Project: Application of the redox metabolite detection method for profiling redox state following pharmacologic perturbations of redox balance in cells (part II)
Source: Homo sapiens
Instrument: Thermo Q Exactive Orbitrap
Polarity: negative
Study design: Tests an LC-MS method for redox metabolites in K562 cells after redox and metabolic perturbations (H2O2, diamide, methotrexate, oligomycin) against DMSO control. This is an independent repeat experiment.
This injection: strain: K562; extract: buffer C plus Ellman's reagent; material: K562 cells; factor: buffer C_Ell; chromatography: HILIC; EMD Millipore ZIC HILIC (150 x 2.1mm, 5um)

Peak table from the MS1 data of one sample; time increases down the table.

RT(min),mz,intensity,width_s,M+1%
0.08,81.046,6.8e5,6,-
0.11,128.035,5.0e5,12,-
0.16,135.971,3.4e5,12,-
0.26,195.906,6.3e4,21,-
0.28,121.030,3.0e5,6,-
0.36,135.971,3.3e5,17,-
0.41,115.076,4.2e5,11,-
0.46,81.046,7.0e5,6,-
0.46,128.035,5.0e5,20,-
0.58,135.971,3.3e5,6,-
0.61,115.076,4.2e5,46,-
0.63,81.046,7.0e5,18,-
0.63,76.970,1.5e5,31,-
0.63,377.984,8.5e4,63,-
0.66,122.968,4.2e5,62,-
0.71,100.986,4.0e5,20,-
0.71,135.971,3.5e5,9,-
0.73,128.035,5.1e5,11,-
0.96,114.934,1.6e5,13,-
0.98,117.929,5.4e5,9,-
1.02,86.000,1.5e5,47,-
1.05,146.966,4.0e5,45,-
1.05,138.911,3.2e5,36,-
1.05,114.934,2.9e5,22,-
1.05,178.903,2.7e5,38,-
1.05,244.875,1.8e5,38,-
1.05,284.867,1.2e5,37,-
1.05,201.906,1.0e5,12,-
1.05,216.854,1.0e5,24,-
1.05,156.921,9.8e4,36,-
1.05,143.916,8.7e4,51,-
1.05,133.945,7.9e4,32,-
1.05,194.877,5.7e4,38,-
1.05,161.914,5.5e4,19,-
1.05,278.828,5.5e4,8,-
1.07,256.846,9.0e4,14,-
1.09,194.906,7.7e5,38,-
1.09,81.046,7.1e5,15,-
1.09,134.895,4.2e5,21,-
1.09,118.927,1.6e5,34,-
1.09,136.892,1.5e5,21,-
1.09,129.019,1.4e5,44,-
1.09,290.945,8.3e4,27,-
1.09,260.849,6.7e4,37,-
1.09,272.883,6.0e4,20,-
1.13,121.030,3.1e5,48,-
1.16,316.890,9.9e4,38,-
1.16,99.926,6.9e4,23,-
1.20,195.906,1.1e5,39,-
1.27,128.035,4.3e5,7,-
1.31,99.926,6.3e4,20,-
1.34,81.046,7.0e5,7,-
1.38,128.035,4.5e5,13,8
1.38,121.030,2.9e5,9,-
1.56,91.022,1.0e6,102,-
1.60,819.522,9.3e5,6,-
1.60,834.531,7.5e5,13,-
1.60,465.305,3.6e5,9,27
1.60,771.524,3.0e5,9,-
1.60,463.265,1.4e5,5,38
1.60,392.761,1.3e5,10,30
1.60,489.278,1.2e5,8,-
1.60,416.761,9.4e4,8,-
1.60,417.769,9.3e4,6,-
1.60,647.249,6.9e4,8,49
1.60,480.225,5.5e4,6,-
1.62,379.754,9.4e4,8,39
1.62,449.250,8.6e4,8,69
1.62,462.257,6.1e4,4,58
1.63,885.554,9.8e5,11,44
1.63,835.538,9.5e5,9,83
1.63,861.556,9.4e5,11,47
1.63,883.540,9.2e5,9,54
1.63,746.516,8.7e5,11,-
1.63,722.517,7.4e5,19,41
1.63,760.520,5.9e5,11,-
1.63,887.570,5.4e5,11,51
1.63,287.143,4.8e5,9,27
1.63,788.551,4.8e5,15,51
1.63,833.523,4.6e5,11,-
1.63,745.506,4.6e5,9,-
1.63,714.512,4.5e5,26,51
1.63,790.538,4.5e5,13,54
1.63,762.514,4.2e5,11,56
1.63,786.535,4.2e5,9,52
1.63,720.500,3.6e5,9,73
1.63,765.532,3.3e5,11,-
1.63,274.125,2.9e5,9,33
1.63,946.364,2.7e5,9,-
1.63,772.532,2.6e5,11,-
1.63,889.586,2.6e5,11,-
1.63,859.540,2.3e5,9,-
1.63,425.258,1.8e5,8,19
1.63,857.524,1.8e5,9,-
1.63,740.527,1.7e5,9,-
1.63,801.569,1.2e5,9,-
1.63,473.283,1.2e5,7,-
1.63,684.266,1.0e5,6,-
1.63,338.209,9.4e4,8,-
1.63,689.503,6.5e4,9,-
